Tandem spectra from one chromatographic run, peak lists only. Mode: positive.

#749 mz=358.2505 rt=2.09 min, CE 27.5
                 mz  Relative intensity
=======================================
            80.9486                  88
            91.0549                 714
            96.9223                 104
            97.0078                 192
           114.9775                  65
           149.0235                 304
           159.0211                  69
           164.9208                1000
           181.0692                  66
           194.9905                  63
           215.0837                 193
           222.8795                 488
           232.9086                 142
           252.7755                  72

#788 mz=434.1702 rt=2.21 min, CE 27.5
                 mz  Relative intensity
=======================================
            63.9014                  96
            65.9445                 166
            65.9463                1000
            90.9773                 131
            95.9279                  91
            97.0057                 124
            97.0087                 151
           155.1267                  93
           164.9210                 364
           180.8953                 107
           222.2644                 102
           222.8795                  99
           223.0641                 356
           306.8518                 225

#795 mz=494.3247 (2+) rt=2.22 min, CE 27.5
                 mz  Relative intensity
=======================================
            86.0971                  50
            97.0087                  41
           104.1075                 750
           164.9208                  48
           184.0737                1000
           222.8796                  48
           232.9080                 102
           290.8670                  96
           300.8954                  38
           311.2583                  23
           368.8230                  22
           476.3146                 128
           494.3253                 216

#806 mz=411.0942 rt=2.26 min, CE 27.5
                 mz  Relative intensity
=======================================
            65.8963                  81
            65.8982                 393
            80.9485                 424
            90.9772                 185
            91.9803                  32
            97.0082                  97
           158.9643                  65
           164.9209                 122
           206.8945                  41
           216.9233                 255
           284.8503                  45
           327.0781                 155
           369.1258                  75
           411.0944                1000

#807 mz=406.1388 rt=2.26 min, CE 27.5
                 mz  Relative intensity
=======================================
            65.9986                 667
            66.0005                 176
            90.9773                 101
            97.0056                 153
            97.0087                 197
           164.9211                 173
           167.0559                 286
           185.0813                 293
           209.1026                 102
           222.8792                 174
           223.0640                1000
           225.0435                 240
           283.1214                  93
           299.0623                 503

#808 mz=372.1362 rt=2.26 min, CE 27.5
                 mz  Relative intensity
=======================================
            60.0817                 386
            82.9456                 473
            90.9773                1000
            91.0581                 876
            97.0059                 575
            97.0087                 569
            98.9849                 630
           146.9276                 327
           174.9928                 935
           233.1556                 288
           269.2675                 420
           286.0088                 526
           311.8460                 301
           327.0788                 956

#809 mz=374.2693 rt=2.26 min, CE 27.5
                 mz  Relative intensity
=======================================
            55.0348                  90
            90.9774                 383
            97.0055                 109
            97.0083                 253
            98.9849                 385
           164.9209                1000
           173.8972                  97
           176.9898                 125
           180.8953                 146
           187.1119                 289
           227.1286                 201
           254.8718                  85
           306.8526                 664
           329.2121                 210

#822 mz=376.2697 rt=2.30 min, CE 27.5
                 mz  Relative intensity
=======================================
            63.8865                  56
            90.9771                  98
            97.0078                 379
            98.9847                 100
           144.0427                  68
           164.9209                 361
           222.8792                 132
           234.0859                  76
           253.1953                1000
           313.2168                 462
           341.9077                  69
           364.7535                  73

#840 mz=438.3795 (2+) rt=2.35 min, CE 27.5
                 mz  Relative intensity
=======================================
            66.4040                 246
            66.4058                 120
            89.0604                 635
            90.9773                 141
           103.0396                 151
           133.0862                1000
           151.0968                 100
           158.9644                 101
           164.9210                 196
           177.1126                 143
           195.1229                 109
           207.1231                 193
           239.1494                 969
           253.1285                 128

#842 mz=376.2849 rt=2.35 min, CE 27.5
                 mz  Relative intensity
=======================================
            95.9857                 100
            97.0054                 219
            97.0086                 385
           117.0809                  89
           164.9209                 895
           180.8946                 100
           222.8788                 220
           253.1956                1000
           269.3171                  89
           313.2170                 283

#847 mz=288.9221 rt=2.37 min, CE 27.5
                 mz  Relative intensity
=======================================
            57.0707                  29
            82.9457                  29
            89.0605                  23
            90.9773                1000
            97.0077                  59
           154.0870                  26
           220.9349                 193

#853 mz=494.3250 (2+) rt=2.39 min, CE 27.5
                 mz  Relative intensity
=======================================
            86.0971                  46
            97.0069                  63
           104.1076                 925
           164.9209                  44
           184.0737                1000
           222.8793                 101
           232.9083                 147
           258.1105                  29
           290.8669                 127
           300.8962                  47
           358.8550                  36
           368.8226                  29
           476.3146                 136
           494.3253                 265

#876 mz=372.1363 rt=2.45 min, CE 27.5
                 mz  Relative intensity
=======================================
            62.9302                 115
            65.9316                1000
            65.9336                 317
            90.9773                 485
            91.0580                 115
            97.0065                 342
            98.9846                 442
           107.9673                 115
           174.9926                 236
           198.1617                 112
           208.9600                 102
           327.0789                 266

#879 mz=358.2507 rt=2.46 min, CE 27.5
                 mz  Relative intensity
=======================================
            57.0790                  63
            58.9233                  60
            74.8975                  62
            90.9773                  68
            91.0549                 677
            96.9224                  67
            97.0078                 317
           149.0237                 413
           159.0213                  81
           164.9209                1000
           215.0837                 242
           222.8794                 449
           232.9084                 170
           275.1410                  75

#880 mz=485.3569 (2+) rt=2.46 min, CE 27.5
                 mz  Relative intensity
=======================================
            71.0862                 372
            85.1019                 179
            89.0603                1000
            97.0059                 137
           121.0652                 257
           133.0862                 705
           149.1176                 142
           164.9208                 210
           165.0912                 369
           177.1126                 249
           209.1176                 135
           247.2059                 110
           291.2323                 250
           417.2004                 111

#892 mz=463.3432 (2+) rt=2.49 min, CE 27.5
                 mz  Relative intensity
=======================================
            66.5732                 210
            66.5751                 474
            71.0863                 193
            85.1019                 225
            87.0449                 147
            89.0604                1000
            97.0072                 243
           102.0682                 111
           133.0862                 853
           149.1173                 145
           164.9207                 115
           177.1126                 288
           221.1385                 118
           345.8134                 113

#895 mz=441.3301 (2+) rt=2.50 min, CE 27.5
                 mz  Relative intensity
=======================================
            66.1284                 318
            71.0863                 417
            85.1019                 257
            89.0603                1000
            90.9773                 434
           121.0653                 243
           133.0863                 799
           149.1177                 171
           158.9642                 249
           165.0913                 305
           177.1124                 266
           221.1390                 109
           291.2318                 167
           315.1805                 107

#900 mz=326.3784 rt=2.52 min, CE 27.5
                 mz  Relative intensity
=======================================
            97.0060                  10
            97.0094                   5
            98.9847                  76
           159.0419                  16
           174.9925                  22
           186.2221                   8
           326.3786                1000

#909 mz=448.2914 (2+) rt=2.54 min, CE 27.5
                 mz  Relative intensity
=======================================
            66.4045                 236
            66.4066                1000
            66.4081                 289
            80.9486                 273
            89.0604                 668
            90.9773                 467
            97.0063                 304
           107.9673                 338
           133.0862                 363
           158.9643                 562
           164.9210                 567
           185.0815                 380
           226.9523                 399
           306.8522                 903

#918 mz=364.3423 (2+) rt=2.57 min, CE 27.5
                 mz  Relative intensity
=======================================
            66.2686                 509
            89.0603                 706
            90.0638                 176
            90.9773                 565
            97.0061                 136
            97.0090                 127
           107.0708                 132
           133.0863                 237
           151.0968                1000
           158.9644                 145
           164.9210                 291
           195.1233                 350
           196.1270                 138
           306.8523                 836

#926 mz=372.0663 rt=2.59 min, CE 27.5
                 mz  Relative intensity
=======================================
            58.9544                  74
            65.9926                  92
            66.0757                1000
            66.9101                  84
            70.0628                  78
            82.9457                 137
            97.0074                 366
            98.9847                 459
           174.9922                 225
           184.8425                  87
           327.0791                 213

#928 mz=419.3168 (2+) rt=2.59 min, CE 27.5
                 mz  Relative intensity
=======================================
            66.4053                 659
            66.4073                 241
            66.4113                 237
            66.4129                 325
            66.4142                 243
            71.0863                 221
            80.9485                 218
            89.0602                1000
            97.0075                 326
           133.0863                 965
           164.9208                 403
           177.1131                 231
           224.8764                 170
           401.1752                 458

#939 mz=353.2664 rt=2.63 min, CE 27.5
                 mz  Relative intensity
=======================================
            80.9486                1000
            85.1019                  50
            89.0605                  40
            90.9773                 819
            97.0074                 115
           119.0854                  32
           121.0652                  76
           126.8548                  32
           158.9643                 273
           164.9210                 101
           190.8546                  35
           216.9234                  99
           292.7807                  32
           353.2668                 789

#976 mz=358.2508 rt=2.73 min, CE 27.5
                 mz  Relative intensity
=======================================
            50.0241                  49
            69.9161                  56
            90.9773                  69
            91.0549                 756
            97.0067                 177
           149.0237                 412
           159.0202                  69
           164.9207                1000
           209.0816                  66
           215.0837                 262
           222.8793                 664
           232.9083                 157

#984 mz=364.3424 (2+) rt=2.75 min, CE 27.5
                 mz  Relative intensity
=======================================
            57.0707                 141
            66.4051                 422
            66.4069                 123
            66.4083                 105
            73.0290                 109
            89.0603                 281
            90.9773                 579
            97.0074                 216
           133.0861                 163
           151.0968                1000
           164.9209                 276
           252.0507                 191
           306.8521                 898
           632.6360                  92

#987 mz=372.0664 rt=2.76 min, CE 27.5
                 mz  Relative intensity
=======================================
            82.9456                 268
            90.0493                 212
            90.9773                 494
            97.0080                1000
            98.9847                 796
           174.9927                 641
           178.8540                 244
           265.0309                 251
           327.0788                 751

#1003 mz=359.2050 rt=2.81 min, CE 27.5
                 mz  Relative intensity
=======================================
            65.9937                 365
            79.0949                  32
            80.9485                  55
            86.9034                  32
            91.0547                  60
            92.0582                  44
            96.9223                  46
            97.0076                 135
           150.0267                  49
           164.9209                1000
           177.0456                  36
           203.1817                  32
           222.8795                 566
           232.9083                 123

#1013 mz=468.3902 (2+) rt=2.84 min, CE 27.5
                 mz  Relative intensity
=======================================
            65.7297                 443
            65.7316                  56
            80.9485                  78
            89.0604                 780
            97.0072                 144
           107.0707                  50
           128.9538                 106
           133.0862                1000
           149.1176                  86
           177.1125                 358
           195.1232                  80
           216.9233                 141
           239.1495                  64
           283.1756                 774

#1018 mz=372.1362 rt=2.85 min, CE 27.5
                 mz  Relative intensity
=======================================
            90.9772                1000
            97.0081                 582
            98.9848                 907
           111.8587                 271
           174.9922                 611
           223.2288                 275
           238.8561                 218
           310.7859                 245
           322.0075                 244
           327.0778                 794

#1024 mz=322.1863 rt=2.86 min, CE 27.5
                 mz  Relative intensity
=======================================
            80.9486                 606
            89.0603                 851
            97.0063                1000
           107.0707                 473
           107.9673                 538
           141.8784                 458
           151.0967                 698
           152.9003                 393
           155.0711                 463
           180.8943                 743
           187.0969                 655
           223.2496                 395
           262.2678                 416
           279.8540                 403

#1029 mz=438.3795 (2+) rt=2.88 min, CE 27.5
                 mz  Relative intensity
=======================================
            66.1691                 349
            71.0862                 142
            85.1018                  96
            89.0603                 712
            90.9772                 102
            97.0071                 135
           107.0709                  76
           133.0862                 949
           151.0967                  82
           158.9643                  75
           164.9206                 209
           177.1124                 179
           195.1227                  78
           239.1492                1000

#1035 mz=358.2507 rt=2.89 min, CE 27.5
                 mz  Relative intensity
=======================================
            90.9771                  74
            91.0548                 694
            97.0056                  75
            97.0082                 127
           149.0235                 412
           159.0210                  76
           164.9208                1000
           173.8892                  72
           204.9132                  81
           215.0835                 336
           222.8796                 699
           232.9085                 151
           271.1460                  96
           275.1407                 134

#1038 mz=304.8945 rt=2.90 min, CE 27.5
                 mz  Relative intensity
=======================================
            90.9773                1000
            97.0072                  67
           112.9836                  25
           128.9540                  29
           159.9796                  25
           164.9215                  26
           220.1708                  21
           287.2367                  37
           298.8820                  22

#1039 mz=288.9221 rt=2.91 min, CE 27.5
                 mz  Relative intensity
=======================================
            57.0708                  41
            71.0863                  41
            85.1018                  42
            90.9773                1000
            97.0064                  41
           107.0708                  26
           191.1798                  22
           220.9349                 166

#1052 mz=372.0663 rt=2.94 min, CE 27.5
                 mz  Relative intensity
=======================================
            65.8927                1000
            65.8947                 963
            90.9773                 223
            97.0066                 625
            98.9847                 545
           103.9647                 147
           174.9926                 286
           313.7135                 171
           327.0777                 546

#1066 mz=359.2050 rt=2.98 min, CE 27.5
                 mz  Relative intensity
=======================================
            62.0052                  32
            70.9977                  37
            91.0548                  81
            92.0582                  52
            97.0077                 194
           107.9674                  36
           164.9208                1000
           165.9061                  31
           222.8794                 629
           229.0496                  33
           232.9083                 167
           245.1059                  37
           320.7631                  36
           330.1804                  36

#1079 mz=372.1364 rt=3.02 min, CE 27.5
                 mz  Relative intensity
=======================================
            82.9456                 325
            90.9773                 843
            97.0060                 286
            97.0086                 229
            98.9848                 688
           139.0754                 171
           174.9927                 653
           251.0004                 168
           283.2636                1000
           286.0089                 186
           296.0944                 170
           317.0359                 185
           327.0780                 398
           343.2466                 169

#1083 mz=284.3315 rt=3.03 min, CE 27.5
                 mz  Relative intensity
=======================================
            80.9486                 216
            81.0706                  18
            89.0602                  36
            90.9370                  15
            90.9772                  72
            95.0861                  19
            97.0058                  38
            97.0091                  27
           109.1018                  15
           133.0863                  18
           147.9984                  53
           164.9208                 396
           197.2155                  16
           284.3316                1000

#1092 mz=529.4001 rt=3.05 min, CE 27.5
                 mz  Relative intensity
=======================================
            86.0971                  35
           184.0737                1000

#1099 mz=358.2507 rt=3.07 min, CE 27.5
                 mz  Relative intensity
=======================================
            91.0549                 656
            93.0707                  59
            97.0077                 195
           149.0237                 336
           159.0210                  97
           164.9208                1000
           209.0812                 125
           215.0836                 229
           222.8795                 559
           232.9083                 198
           275.1416                  95
           290.8683                  69
           295.1767                  66
           310.8357                  65

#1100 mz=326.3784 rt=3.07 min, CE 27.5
                 mz  Relative intensity
=======================================
            59.0500                  16
            65.8943                 169
            97.0084                  41
            98.9848                 502
           113.9742                  11
           116.9951                  13
           159.0421                 100
           164.9208                  30
           174.9926                  87
           202.1171                  11
           250.9998                  12
           301.7595                  11
           309.2983                  24
           326.3786                1000

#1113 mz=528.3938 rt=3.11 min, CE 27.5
                 mz  Relative intensity
=======================================
            86.0971                  32
            97.0062                  30
           184.0737                1000

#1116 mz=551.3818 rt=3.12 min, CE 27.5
                 mz  Relative intensity
=======================================
            67.0311                  22
            86.0972                 222
            97.0075                  77
           104.1074                  31
           146.9820                1000
           207.0401                  31
           346.3339                 435
           352.6615                  31
           376.7326                  26
           492.3090                 433
           551.3806                  84

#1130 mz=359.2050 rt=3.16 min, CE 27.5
                 mz  Relative intensity
=======================================
            65.8964                 232
            65.8984                 208
            80.9485                  49
            94.0971                  37
            94.9497                  33
            96.9224                  54
            97.0083                 117
           141.0858                  34
           164.9208                1000
           222.8795                 548
           232.9083                 171
           243.2070                  33
           341.2114                  70
           342.2152                  70

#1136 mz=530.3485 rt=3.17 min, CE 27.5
                 mz  Relative intensity
=======================================
            86.0971                  32
           133.1014                  92
           149.0964                  22
           171.1019                  23
           184.0737                1000
           185.0771                 225

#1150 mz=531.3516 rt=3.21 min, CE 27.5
                 mz  Relative intensity
=======================================
            86.0972                  53
            92.9889                  22
            97.0082                 114
           104.1073                  23
           133.1016                 144
           134.1048                  74
           149.0964                  44
           167.9799                  23
           171.1020                  43
           180.8515                  28
           184.0738                1000
           185.0770                 437
           186.0779                 242
           398.4851                  27

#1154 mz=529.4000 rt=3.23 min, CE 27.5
                 mz  Relative intensity
=======================================
            86.0971                  37
           104.1075                  42
           184.0737                1000

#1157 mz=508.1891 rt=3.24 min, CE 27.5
                 mz  Relative intensity
=======================================
            51.0053                 271
            90.9773                1000
            97.0058                 591
            97.0090                 480
           158.9644                 845
           173.0793                 261
           184.0741                 350
           223.0641                 858
           226.9519                 597
           297.0814                 272
           299.0623                 995
           306.8528                 319
           355.0709                 442
           437.4271                 274

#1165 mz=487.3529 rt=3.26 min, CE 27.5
                 mz  Relative intensity
=======================================
            81.0705                  30
            97.0068                  57
           114.1566                  22
           121.1016                  28
           135.1171                  37
           164.9209                  23
           272.2968                  23
           346.3336                1000
           487.3594                  33

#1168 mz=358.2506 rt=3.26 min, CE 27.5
                 mz  Relative intensity
=======================================
            52.9681                  67
            90.9773                  82
            91.0549                 713
            97.0054                  69
            97.0083                 162
           149.0235                 479
           159.0207                 105
           164.9207                1000
           191.0706                  93
           215.0834                 299
           222.8795                 761
           232.9083                 147
           275.1404                  87
           341.2112                 259

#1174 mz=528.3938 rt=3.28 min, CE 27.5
                 mz  Relative intensity
=======================================
            60.0816                  25
            86.0971                  71
            97.0078                  35
           104.1075                 558
           184.0737                1000
           510.3840                  50
           528.3937                  60

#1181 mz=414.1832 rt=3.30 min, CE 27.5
                 mz  Relative intensity
=======================================
            80.9486                 857
            82.9456                 529
            88.1128                 501
            89.8980                 327
            90.9772                 934
            91.8696                 365
            97.0080                 847
           102.1283                 612
           167.0845                 320
           220.9346                 669
           233.0770                 328
           327.0785                1000
           369.1250                 507
           390.2706                 323

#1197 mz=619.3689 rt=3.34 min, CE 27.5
                 mz  Relative intensity
=======================================
            60.0816                  24
            86.0971                 101
            97.0063                  53
            97.0091                  31
           104.1075                1000
           146.9821                  74
           184.0738                 112
           237.1084                  23
           285.2767                  24
           328.2419                  23
           445.6655                  28
           470.2639                  86
           492.3088                 852
           551.3825                 225

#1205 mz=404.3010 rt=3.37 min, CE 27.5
                 mz  Relative intensity
=======================================
            53.9463                 125
            80.9486                 509
            90.9772                 483
            97.0063                 835
           101.8815                 153
           164.9209                1000
           284.8696                 260
           306.8518                 343
           310.1033                 150
           374.3297                 166

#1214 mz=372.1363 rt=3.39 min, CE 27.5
                 mz  Relative intensity
=======================================
            90.9773                 998
            91.0581                 557
            97.0066                1000
            97.0096                 419
            98.9848                 630
           174.9925                 852
           213.0569                 261
           226.8433                 271
           251.0010                 583
           283.2635                 331
           287.3265                 275
           291.2830                 260
           294.3553                 266
           327.0786                 692

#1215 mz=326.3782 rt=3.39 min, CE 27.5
                 mz  Relative intensity
=======================================
            59.0499                  27
            80.9487                  14
            97.0064                  38
            97.0093                  15
            98.9848                 506
           116.9951                  15
           159.0420                 125
           164.9209                  19
           174.9928                 107
           226.1529                  14
           233.0363                  14
           235.0500                  19
           321.3645                  14
           326.3786                1000

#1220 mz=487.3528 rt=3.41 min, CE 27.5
                 mz  Relative intensity
=======================================
            62.0609                 176
            97.0057                  27
            97.0090                  29
           155.0107                  33
           164.9207                  27
           198.0532                  24
           216.0638                  24
           272.2971                  40
           315.3399                  89
           346.3338                1000

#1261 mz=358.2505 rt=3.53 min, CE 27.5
                 mz  Relative intensity
=======================================
            90.9773                 102
            91.0549                1000
            96.9223                  94
            97.0075                 261
           149.0235                 539
           159.0210                  81
           164.9209                 962
           191.0703                  93
           215.0838                 356
           218.8334                  81
           222.8796                 879
           232.9083                 191
           275.1411                 168
           341.2116                 274

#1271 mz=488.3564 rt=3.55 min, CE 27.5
                 mz  Relative intensity
=======================================
            62.0608                 186
            65.8952                 497
            65.8972                 141
            80.9485                 522
            90.9772                 583
            97.0078                 218
           158.9642                 429
           164.9204                  68
           165.9928                  54
           216.9231                 625
           226.9518                 598
           294.8788                 107
           346.3334                  89
           347.3372                1000

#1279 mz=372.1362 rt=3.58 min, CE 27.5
                 mz  Relative intensity
=======================================
            90.9772                1000
            91.0579                 450
            97.0077                 780
            98.9848                 773
           159.0417                 211
           174.9927                 713
           246.9654                 199
           251.0005                 244
           260.2699                 240
           327.0786                 519

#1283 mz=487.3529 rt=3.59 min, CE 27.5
                 mz  Relative intensity
=======================================
            62.0609                 156
            97.0075                 105
           147.9984                  26
           152.1270                  25
           155.0104                  59
           155.8869                  24
           164.9210                  41
           198.0533                  27
           240.1422                  23
           254.2865                  26
           305.1340                  28
           315.3386                 107
           346.3337                1000
           381.1366                  24

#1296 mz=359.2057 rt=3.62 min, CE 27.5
                 mz  Relative intensity
=======================================
           164.9208                  96
           222.8795                  67
           257.1540                  41
           326.1880                  22
           341.2117                1000

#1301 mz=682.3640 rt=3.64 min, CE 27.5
                 mz  Relative intensity
=======================================
            66.0406                 373
            66.0425                  75
            80.9485                  62
            90.9773                  61
            97.0070                 145
           216.9232                 281
           226.9519                 111
           354.1978                  44
           393.0879                  58
           494.9397                  45
           525.1810                 285
           581.2436                1000
           637.3066                 365
           650.7104                  54

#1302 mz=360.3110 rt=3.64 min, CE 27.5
                 mz  Relative intensity
=======================================
            88.1126                  22
            97.0065                  50
            97.0096                  20
           159.0256                  21
           164.9209                 154
           166.9167                  33
           224.8766                  79
           258.1578                  32
           342.2150                1000

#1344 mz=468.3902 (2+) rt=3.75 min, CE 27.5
                 mz  Relative intensity
=======================================
            66.4050                 145
            66.4078                 248
            66.4129                 127
            66.4144                 252
            66.4159                 142
            80.9485                 151
            89.0603                 845
            90.9772                 116
            97.0069                 207
           128.9539                 358
           133.0862                1000
           177.1124                 378
           216.9232                 273
           283.1751                 674

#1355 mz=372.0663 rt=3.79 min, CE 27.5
                 mz  Relative intensity
=======================================
            60.0817                 255
            82.9456                 347
            90.9773                 248
            91.0580                 273
            97.0085                 710
            98.9848                1000
           107.9674                 245
           120.9820                 245
           159.0418                 300
           174.9931                 502
           243.1378                 262
           251.0011                 438
           306.8181                 256
           327.0787                 718

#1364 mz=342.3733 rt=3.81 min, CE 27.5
                 mz  Relative intensity
=======================================
            72.0816                   6
            80.9486                  58
            87.0447                   6
            90.0920                  10
            90.9773                  35
            97.0055                  11
            97.0087                  11
           164.9209                  16
           174.1549                   6
           180.1413                   5
           216.9236                   6
           236.1382                   5
           238.7299                   6
           342.3736                1000

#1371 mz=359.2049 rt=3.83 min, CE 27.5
                 mz  Relative intensity
=======================================
            65.9674                 242
            80.9486                  41
            91.0549                  53
            96.9223                  40
            97.0070                  90
           149.0232                  25
           164.9208                 650
           169.0856                  23
           222.8795                 354
           232.9084                  88
           257.1541                  44
           304.0712                  22
           341.2117                1000

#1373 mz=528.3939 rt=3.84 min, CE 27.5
                 mz  Relative intensity
=======================================
            86.0969                  49
            89.0604                  83
            90.9775                  46
            97.0057                  53
            97.0084                  90
           103.1153                  35
           104.1075                 845
           128.9535                  36
           184.0737                1000
           246.2581                  40
           286.2641                  39
           310.8773                  42
           510.3842                  57
           528.3943                 127

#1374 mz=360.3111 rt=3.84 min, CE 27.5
                 mz  Relative intensity
=======================================
            50.9156                  92
            64.8922                  93
            80.9485                 158
            90.0685                 110
            94.9921                 103
            97.0060                 213
            97.0087                 228
           107.9671                 103
           164.9208                 890
           202.9725                 119
           222.0726                 111
           224.8765                 412
           232.9083                 162
           342.2150                1000

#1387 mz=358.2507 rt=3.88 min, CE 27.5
                 mz  Relative intensity
=======================================
            51.9420                  42
            59.0499                  46
            61.0656                  46
            91.0549                 610
            97.0081                 140
           149.0237                 285
           159.0212                  77
           164.9209                1000
           209.0815                  83
           215.0836                 219
           222.8691                  65
           222.8795                 502
           232.9082                 216
           275.1418                  83

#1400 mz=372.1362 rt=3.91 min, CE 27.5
                 mz  Relative intensity
=======================================
            82.9457                 511
            90.9774                 610
            91.0578                 407
            93.9711                 245
            97.0063                 620
            98.9848                 886
           107.9673                 411
           131.8636                 279
           164.9207                 410
           171.9959                 251
           174.9925                 840
           272.1904                 274
           315.6969                 289
           327.0784                1000

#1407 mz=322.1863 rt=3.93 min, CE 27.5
                 mz  Relative intensity
=======================================
            71.0863                 377
            75.9129                 352
            80.9487                 468
            97.0054                 709
            97.0088                1000
           151.0971                 394
           157.0498                 427
           159.9648                 375
           183.0265                 353
           187.0967                 835
           279.3444                 333
           303.2238                 346
           308.0452                 361

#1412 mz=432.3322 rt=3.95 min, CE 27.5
                 mz  Relative intensity
=======================================
            65.9034                 142
            65.9060                1000
            65.9077                 325
            76.9863                  81
            82.9456                  81
            89.0605                  92
            90.9773                 466
            97.0070                 365
           149.1177                  75
           158.9647                 206
           164.9210                 169
           180.8947                 108
           306.8521                 391
           312.3794                  72

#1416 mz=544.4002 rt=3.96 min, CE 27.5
                 mz  Relative intensity
=======================================
            57.0707                 541
           267.1383                  79
           285.1487                  78
           313.1437                 195
           323.2009                  61
           341.2114                 281
           369.2068                 551
           379.2627                 123
           397.2744                 211
           407.2579                  75
           425.2694                1000
           453.3373                  88
           463.3214                  69
           481.3325                 574

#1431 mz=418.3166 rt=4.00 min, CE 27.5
                 mz  Relative intensity
=======================================
            90.9772                 181
            97.0074                 610
           147.8605                 173
           164.9208                1000
           186.7812                 157
           222.8792                 472
           224.8762                 247
           252.7913                 206
           264.7787                 161
           282.8342                 154
           285.1241                 151
           326.9649                 173
           369.9585                 166

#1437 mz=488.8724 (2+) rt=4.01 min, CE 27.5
                 mz  Relative intensity
=======================================
            75.5081                  39
            80.9485                 323
            90.9772                 419
            97.0056                  64
            97.0084                  92
           102.1283                 418
           108.7961                  39
           158.9643                 479
           198.9581                  40
           216.9231                1000
           226.9517                 811
           294.8791                  57
           598.2989                  40
           906.3167                  39

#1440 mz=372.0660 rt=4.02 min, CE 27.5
                 mz  Relative intensity
=======================================
            69.9301                 241
            82.9457                 408
            90.9773                 482
            97.0080                 837
            98.9848                1000
           104.8734                 238
           107.9674                 357
           131.8985                 245
           174.9927                 731
           203.9104                 288
           251.0000                 337
           260.9122                 273
           294.3219                 270
           327.0781                 929

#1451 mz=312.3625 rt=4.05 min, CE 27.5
                 mz  Relative intensity
=======================================
            57.0707                  14
            73.0292                  27
            90.9773                  73
            91.0549                 178
            97.0058                  30
            97.0089                  29
            98.9773                  14
            98.9848                 106
           107.9672                  46
           149.0235                  66
           155.0471                  22
           158.9646                  22
           249.1846                  25
           312.3628                1000

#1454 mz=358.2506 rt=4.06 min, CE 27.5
                 mz  Relative intensity
=======================================
            65.9014                 873
            91.0549                 775
            97.0078                 266
           149.0237                 388
           159.0209                 116
           164.9208                1000
           215.0836                 290
           222.8795                 614
           233.9449                  69
           271.1462                  74
           275.1412                 156
           306.7363                  64
           327.0774                  89
           338.2766                  72

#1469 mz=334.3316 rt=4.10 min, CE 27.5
                 mz  Relative intensity
=======================================
            57.0707                 791
            71.0863                 956
            73.0292                 500
            80.9486                1000
            82.9457                 439
            85.1019                 938
            87.0447                 680
            90.9771                 539
            97.0085                 862
           164.9210                 666
           229.7418                 405
           230.8282                 409
           238.7596                 426
           323.6557                 404

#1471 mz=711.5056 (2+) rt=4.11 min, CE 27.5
                 mz  Relative intensity
=======================================
           102.0680                  58
           117.0915                 160
           131.0707                  94
           133.0863                1000
           146.0941                  46
           155.0992                  68
           161.1178                  67
           177.1125                 493
           199.1255                  79
           218.9205                  52
           221.1389                 131
           226.9519                 119
           466.9077                  42
          1186.9832                  42

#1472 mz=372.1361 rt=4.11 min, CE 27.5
                 mz  Relative intensity
=======================================
            60.0816                 249
            82.9456                 279
            90.9773                1000
            91.0579                 261
            97.0064                 398
            98.9846                 784
           107.9672                 238
           137.1100                 179
           141.9869                 189
           164.9207                 222
           174.9924                 446
           199.9816                 170
           227.8396                 196
           327.0786                 485

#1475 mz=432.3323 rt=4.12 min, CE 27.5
                 mz  Relative intensity
=======================================
            65.8924                 592
            65.8944                1000
            80.9485                 219
            82.9458                 150
            89.0605                 149
            90.9773                 671
            97.0075                 589
           158.9644                 547
           159.9678                 143
           164.9207                 252
           188.9712                 119
           263.7471                 136
           306.8519                 874
           350.1911                 120

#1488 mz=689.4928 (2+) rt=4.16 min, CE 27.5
                 mz  Relative intensity
=======================================
            97.0067                  76
            97.1018                  55
           102.0680                  77
           111.1173                  48
           117.0917                 141
           124.0809                  57
           131.0708                  73
           133.0862                1000
           149.1177                  94
           155.0992                  49
           175.0968                  52
           177.1125                 482
           221.1387                 115
           226.9513                  48

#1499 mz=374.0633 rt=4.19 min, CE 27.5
                 mz  Relative intensity
=======================================
            57.0707                  86
            90.9773                 153
            97.0075                 499
            98.9847                 289
           121.0287                 218
           174.9927                 136
           177.0914                 390
           206.9744                  79
           213.1855                  87
           245.1176                 703
           252.9992                  98
           301.1803                1000
           306.8524                 102
           361.2379                 150

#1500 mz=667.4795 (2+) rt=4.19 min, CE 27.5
                 mz  Relative intensity
=======================================
            97.0066                  44
            97.1018                  57
           111.1174                  62
           117.0914                 137
           131.0705                  75
           133.0862                1000
           134.0896                  61
           149.1175                  89
           155.0992                  88
           175.0969                  48
           177.1124                 440
           199.1257                  99
           221.1383                 121
           283.1748                  47

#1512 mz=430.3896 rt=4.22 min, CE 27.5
                 mz  Relative intensity
=======================================
            80.9485                  53
            90.9773                 591
            97.0087                  23
           158.9643                 699
           164.9207                  31
           226.9518                 406
           294.8787                  50
           311.2948                1000
           389.2093                  52
           430.3897                 204

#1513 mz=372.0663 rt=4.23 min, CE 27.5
                 mz  Relative intensity
=======================================
            71.0611                 169
            82.9455                 131
            90.9773                 340
            97.0068                1000
            98.9847                 653
           107.9674                 201
           159.0423                 188
           174.9925                 381
           229.2213                 160
           251.0011                 177
           311.7023                 142
           316.8794                 157
           327.0778                 230

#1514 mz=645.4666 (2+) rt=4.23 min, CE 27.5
                 mz  Relative intensity
=======================================
            89.0603                 974
            97.0077                  79
            97.1018                  87
           107.0709                  52
           111.1174                  48
           117.0913                 122
           124.0811                  90
           131.0706                  65
           133.0862                1000
           146.0942                  50
           149.1175                  92
           177.1124                 459
           199.1258                  65
           221.1389                 134

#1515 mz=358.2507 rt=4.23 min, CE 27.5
                 mz  Relative intensity
=======================================
            90.9774                  69
            91.0548                 594
            97.0060                 148
            97.0092                 105
           149.0235                 359
           159.0207                  72
           164.9207                1000
           209.0809                  67
           215.0834                 353
           222.8794                 600
           232.9084                 161
           271.1459                  61
           275.1411                 100
           280.9044                  58

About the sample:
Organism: Homo sapiens
MS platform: Thermo Q Exactive Orbitrap
Treatment: adipogenic differentiation cocktail
Material: Adipocyte spheroids
Method: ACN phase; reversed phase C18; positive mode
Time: day 6
Strain: TERT-hWA
Extract: ACN phase
Title: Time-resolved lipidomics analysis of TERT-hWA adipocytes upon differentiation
